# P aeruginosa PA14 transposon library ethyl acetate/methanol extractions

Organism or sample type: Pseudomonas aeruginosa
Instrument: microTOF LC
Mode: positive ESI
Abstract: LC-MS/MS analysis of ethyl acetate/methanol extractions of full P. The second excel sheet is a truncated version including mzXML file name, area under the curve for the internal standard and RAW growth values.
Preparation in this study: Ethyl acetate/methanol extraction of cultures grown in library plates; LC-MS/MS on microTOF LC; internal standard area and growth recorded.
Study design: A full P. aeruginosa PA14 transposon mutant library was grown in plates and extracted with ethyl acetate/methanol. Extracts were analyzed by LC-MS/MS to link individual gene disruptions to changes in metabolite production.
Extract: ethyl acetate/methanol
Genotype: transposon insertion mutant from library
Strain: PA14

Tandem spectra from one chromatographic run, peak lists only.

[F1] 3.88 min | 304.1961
```text
    134.0788	79
    146.0525	65
    147.0596	76
    158.0562	93
    159.0628	164
    160.0667	116
    162.0568	90
    172.0661	68
    175.0597	76
    176.0728	71
    179.0846	93
    186.0520	73
    187.0532	158
    188.0659	172
    198.0858	73
    201.0901	93
    204.1703	96
    214.0837	144
    222.1510	68
    243.1659	71
    256.1774	59
    268.1693	54
    270.1982	76
    284.1646	119
    285.1551	71
    286.1824	1000
    287.1871	232
    302.2121	68
```

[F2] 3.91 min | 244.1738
```text
    130.0550	33
    159.0639	534
    160.0682	107
    168.0788	79
    172.0733	264
    173.0731	64
    184.0729	413
    185.0796	214
    186.0825	58
    198.0908	38
    242.1540	306
    244.1709	1000
```

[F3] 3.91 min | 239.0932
```text
    107.9929	69
    122.0003	59
    156.0838	54
    157.0809	52
    159.0655	144
    167.0612	64
    168.0752	248
    172.0732	163
    176.0609	52
    181.0693	52
    183.9800	59
    184.0723	884
    185.0798	1000
    186.0903	119
    198.0826	67
```

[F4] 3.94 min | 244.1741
```text
    130.0586	17
    158.0571	21
    159.0641	325
    160.0686	44
    172.0725	156
    173.0753	34
    244.1702	1000
```

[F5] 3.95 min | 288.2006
```text
    104.0416	86
    130.0573	64
    132.0349	119
    144.0390	160
    146.0546	311
    147.0616	115
    156.0759	211
    158.0529	260
    159.0637	805
    160.0655	160
    162.0512	557
    166.9858	78
    170.0571	111
    172.0735	328
    173.0746	133
    174.0479	168
    175.0575	463
    176.0657	117
    183.0676	213
    184.0732	652
    185.0740	236
    186.0579	277
    187.0615	131
    188.0684	402
    194.0040	76
    196.0759	121
    198.0872	488
    199.0964	221
    200.1026	107
    212.1047	215
    226.1183	146
    227.1190	100
    240.1341	180
    254.1617	68
    268.1677	70
    286.1824	1000
```

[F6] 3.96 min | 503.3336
```text
    132.0129	48
    153.1275	47
    171.1372	86
    243.0469	44
    244.1707	1000
    245.1770	161
    260.1647	538
    261.1649	128
    296.9501	51
```

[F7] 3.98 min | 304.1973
```text
    130.0573	42
    146.0581	47
    158.0570	113
    159.0633	214
    160.0742	50
    162.0531	67
    172.0712	42
    174.0452	56
    175.0633	94
    176.0664	124
    183.0684	45
    184.0730	174
    185.0766	77
    186.0584	41
    188.0660	47
    198.0912	298
    199.0950	42
    201.0695	45
    213.1057	54
    241.1426	42
    286.1819	1000
    287.1844	295
    288.1927	74
```

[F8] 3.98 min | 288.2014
```text
    103.0491	23
    130.0500	22
    143.0924	22
    144.0298	21
    147.0582	62
    158.0522	51
    159.0639	329
    160.0688	85
    161.0723	23
    162.0502	196
    163.0470	22
    172.0709	102
    174.0566	51
    175.0597	218
    176.0715	37
    183.0654	54
    184.0753	99
    185.0816	47
    186.0675	66
    187.0620	41
    188.0689	60
    189.0702	43
    198.0924	162
    199.0929	22
    200.0497	22
    202.0819	35
    203.0838	20
    212.1039	56
    214.1229	32
    226.1230	36
    228.1339	24
    250.1635	21
    254.1514	23
    270.1879	30
    286.1823	433
    288.1974	1000
```

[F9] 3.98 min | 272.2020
```text
    105.0258	14
    128.0535	18
    144.0729	15
    155.0760	14
    158.0548	17
    159.0629	318
    160.0687	101
    162.0528	34
    168.0761	44
    172.0736	238
    173.0760	67
    175.0558	67
    182.1000	21
    184.0739	312
    185.0777	167
    186.0792	50
    187.0621	20
    198.0932	66
    199.0942	36
    212.1411	17
    213.1150	14
    232.2096	17
    247.1181	21
    270.1852	289
    272.2017	1000
```

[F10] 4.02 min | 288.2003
```text
    115.0473	28
    132.0438	25
    146.0568	34
    147.0572	32
    156.0681	21
    158.0542	45
    159.0623	348
    160.0652	126
    162.0485	83
    163.0487	27
    172.0733	107
    173.0750	20
    174.0576	21
    174.9717	23
    175.0593	139
    176.0681	81
    177.0351	30
    183.0632	75
    184.0708	199
    185.0817	39
    186.0728	75
    187.0973	48
    188.0676	79
    197.0833	29
    198.0860	192
    199.0900	55
    200.0998	43
    212.1023	141
    226.1271	43
    240.1434	32
    242.1596	36
    254.1519	21
    268.1909	27
    275.1457	23
    286.1794	413
    288.1967	1000
```

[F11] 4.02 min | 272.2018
```text
    158.0548	31
    159.0628	491
    160.0687	89
    162.0474	52
    168.0814	20
    172.0722	196
    173.0785	31
    175.0578	109
    184.0715	273
    185.0789	188
    186.0862	110
    188.0664	21
    198.0950	29
    199.0954	33
    213.1061	23
    270.1861	479
    272.2011	1000
```

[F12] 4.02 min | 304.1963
```text
    123.1296	55
    146.0503	190
    159.0687	177
    160.0752	61
    163.0813	57
    175.0598	192
    176.0600	177
    177.0606	55
    183.0736	65
    186.0491	114
    187.0537	55
    188.0701	223
    189.0710	61
    191.0855	52
    194.1908	50
    198.0858	72
    199.0980	57
    200.1010	57
    202.0830	52
    214.0936	46
    215.0927	65
    217.0791	44
    224.1035	44
    225.0301	52
    286.1821	1000
    287.1920	170
    288.1851	55
    302.1809	59
    304.1924	96
```

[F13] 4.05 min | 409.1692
```text
    105.0584	106
    177.0773	54
    185.0103	62
    249.0659	75
    263.0793	65
    289.1160	52
    304.9890	80
    379.1485	59
    403.1219	70
    409.1656	1000
```

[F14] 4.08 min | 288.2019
```text
    116.0405	82
    130.0603	43
    131.0623	45
    144.0395	59
    145.0463	47
    146.0519	60
    147.0617	61
    156.0774	48
    158.0549	136
    159.0640	824
    160.0669	218
    162.0500	258
    163.0535	46
    172.0726	261
    173.0811	73
    174.0510	103
    175.0591	678
    176.0660	170
    183.0645	195
    184.0721	368
    185.0808	128
    186.0794	217
    187.0673	56
    188.0667	257
    189.0699	70
    190.0805	61
    198.0881	319
    199.0949	201
    202.0797	49
    212.1030	68
    214.1140	77
    226.1194	75
    240.1437	48
    242.1503	58
    286.1796	1000
```

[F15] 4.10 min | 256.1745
```text
    120.0296	50
    123.1010	45
    146.0554	80
    147.0647	101
    159.0583	139
    161.0683	59
    162.0486	57
    168.0676	44
    169.0824	42
    172.0698	218
    173.0807	176
    174.0533	130
    175.0596	433
    184.0707	138
    185.0804	57
    186.0535	1000
    188.0662	245
    192.0667	83
    198.0882	71
    200.0663	85
    202.0831	61
```

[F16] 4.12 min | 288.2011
```text
    129.0632	41
    146.0523	87
    158.0547	142
    159.0626	580
    160.0694	189
    162.0509	276
    171.0643	65
    172.0715	276
    173.0755	59
    174.0593	63
    175.0598	433
    176.0646	116
    183.0643	237
    184.0720	277
    185.0806	165
    186.0676	41
    188.0699	140
    189.0741	89
    196.0692	63
    198.0874	356
    199.0941	77
    202.0806	87
    203.0838	44
    212.1018	79
    213.1086	45
    214.1164	46
    216.1019	52
    240.1333	75
    270.1858	75
    286.1809	1000
```

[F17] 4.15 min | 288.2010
```text
    115.0472	22
    146.0551	61
    147.0662	27
    156.0727	30
    158.0556	157
    159.0639	403
    160.0674	98
    162.0509	112
    170.0591	23
    171.0645	28
    172.0720	193
    173.0762	23
    174.0506	37
    175.0574	160
    176.0652	45
    183.0672	97
    184.0716	145
    185.0806	42
    186.0684	28
    188.0688	80
    196.0756	22
    198.0882	195
    199.0968	89
    200.0987	30
    201.0769	18
    202.0853	20
    212.1066	33
    226.1263	21
    228.1291	18
    230.1167	20
    240.1388	38
    270.1853	19
    286.1819	439
    288.1975	1000
```

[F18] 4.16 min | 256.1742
```text
    143.0753	53
    146.0516	103
    147.0614	68
    158.0893	42
    159.0623	186
    168.0795	42
    172.0760	247
    174.0512	91
    175.0577	658
    182.0916	51
    183.0563	43
    184.0710	286
    185.0752	138
    186.0546	1000
    188.0679	151
    200.0603	103
    201.0725	75
    214.0935	43
    217.2012	50
```

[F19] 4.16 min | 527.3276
```text
    159.0526	80
    169.0446	61
    185.0886	45
    187.0624	71
    211.1267	87
    228.1676	76
    235.1037	47
    260.1628	450
    261.1602	85
    261.2323	90
    262.0572	57
    265.0996	61
    265.1826	73
    270.1857	1000
    271.1903	269
    271.2686	78
    272.1976	226
    273.2142	64
    273.3090	47
    274.1919	54
    276.1616	59
    286.1867	85
    297.1591	64
    305.1118	71
    329.1488	54
    357.1992	64
    371.1860	64
    381.2552	66
    478.1407	52
    503.1854	64
```

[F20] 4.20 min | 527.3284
```text
    185.0887	95
    211.1002	40
    260.1619	195
    270.1862	1000
    271.1922	57
    272.1981	130
    274.1814	76
    381.2696	50
```

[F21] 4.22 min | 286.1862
```text
    129.0648	59
    130.0612	42
    145.0445	57
    146.0563	121
    156.0747	89
    158.0551	295
    159.0637	706
    160.0683	119
    162.0510	322
    171.0651	132
    172.0725	367
    173.0777	79
    174.0508	74
    175.0596	403
    176.0652	139
    183.0663	292
    184.0728	622
    185.0803	134
    187.0588	48
    188.0684	168
    196.0749	58
    198.0896	1000
    199.0938	116
    200.0784	108
    202.0800	72
    212.1068	137
    226.1202	142
    240.1359	150
    284.1940	49
```

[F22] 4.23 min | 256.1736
```text
    112.1125	87
    118.0686	42
    132.0352	62
    135.1073	52
    146.0492	166
    147.0631	133
    151.0760	41
    159.0655	728
    160.0705	98
    162.0493	52
    166.0580	62
    168.0780	220
    172.0721	278
    173.0832	106
    174.0500	91
    175.0587	614
    176.0529	58
    181.0869	44
    184.0728	618
    185.0769	396
    186.0561	1000
    187.0817	62
    188.0658	270
    198.0855	75
    199.0982	56
    200.0705	110
    202.0930	68
    214.1270	52
    240.1051	42
```

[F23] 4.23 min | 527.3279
```text
    148.0668	88
    173.0799	50
    173.9532	48
    175.0563	76
    185.0802	78
    246.9986	48
    256.1682	121
    258.1744	73
    260.1607	96
    266.1804	53
    268.1703	126
    270.1830	1000
    271.1849	169
    272.1960	237
    274.1806	63
    286.1763	242
    288.1912	71
    313.1564	186
    340.0386	73
    349.1491	55
    357.1945	234
    358.1992	149
    381.2587	141
    384.1552	53
    432.9885	78
    461.0014	71
    527.3237	229
```

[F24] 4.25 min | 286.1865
```text
    130.0613	96
    132.0376	58
    146.0536	248
    147.0599	58
    156.0719	84
    158.0560	416
    159.0640	899
    160.0680	190
    161.0752	68
    162.0515	505
    163.0545	55
    171.0612	57
    172.0716	497
    173.0763	108
    174.0537	107
    175.0594	515
    183.0658	335
    184.0725	933
    185.0796	359
    186.0710	146
    188.0684	153
    196.0769	79
    197.0849	69
    198.0886	1000
    199.0956	253
    200.0714	171
    201.0783	79
    202.0820	61
    210.0891	83
    212.1034	304
    213.1132	57
    226.1198	93
    240.1408	113
    241.1440	85
    268.1738	72
    284.1940	116
```

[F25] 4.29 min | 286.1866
```text
    116.0436	47
    130.0583	66
    146.0533	142
    156.0771	60
    158.0558	327
    159.0639	776
    160.0706	121
    162.0501	371
    168.0788	53
    171.0629	71
    172.0723	356
    173.0774	73
    174.0520	85
    175.0586	317
    176.0668	90
    183.0663	348
    184.0724	822
    185.0784	189
    186.0733	81
    187.0581	41
    188.0667	136
    189.0750	53
    196.0721	71
    198.0896	1000
    199.0929	172
    200.0999	61
    202.0816	46
    212.1036	137
    214.1163	53
    226.1221	53
    240.1371	120
    268.1706	59
    284.2009	42
```

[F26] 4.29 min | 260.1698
```text
    130.0583	57
    146.0553	226
    147.0619	171
    174.0502	89
    175.0610	1000
    176.0629	200
    186.0516	911
    187.0534	167
    188.0681	442
    189.0714	64
    202.0850	55
    258.1490	404
```

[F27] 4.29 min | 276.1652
```text
    146.0554	52
    158.0573	44
    159.0643	305
    160.0683	46
    162.0521	99
    172.0707	100
    175.0607	258
    176.0631	50
    186.0883	133
    187.0916	43
    188.0678	62
    202.0842	61
    274.1828	1000
    276.1667	44
```

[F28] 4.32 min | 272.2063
```text
    158.0547	20
    159.0645	345
    160.0675	70
    168.0776	43
    172.0726	252
    173.0789	50
    175.0586	56
    184.0731	303
    185.0797	167
    186.0857	91
    198.0902	28
    270.1866	426
    272.2031	1000
```

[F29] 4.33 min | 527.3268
```text
    159.0930	41
    211.1277	145
    215.1584	43
    240.1447	58
    255.1676	60
    258.1756	79
    260.1624	58
    268.8911	41
    269.1734	45
    270.1866	1000
    271.1830	120
    272.2006	408
    273.1999	105
    274.1892	75
    288.1963	41
    290.1690	45
    357.1918	128
    358.1992	58
    368.1473	43
    381.2479	90
    382.2540	64
```

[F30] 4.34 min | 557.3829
```text
    136.0648	43
    162.0493	83
    166.9875	60
    270.1844	1000
    271.1975	164
    272.2024	453
    273.2014	43
    286.1803	747
    287.1897	77
    288.1944	469
    289.1979	121
    298.2043	45
    337.0895	49
    358.1872	54
```
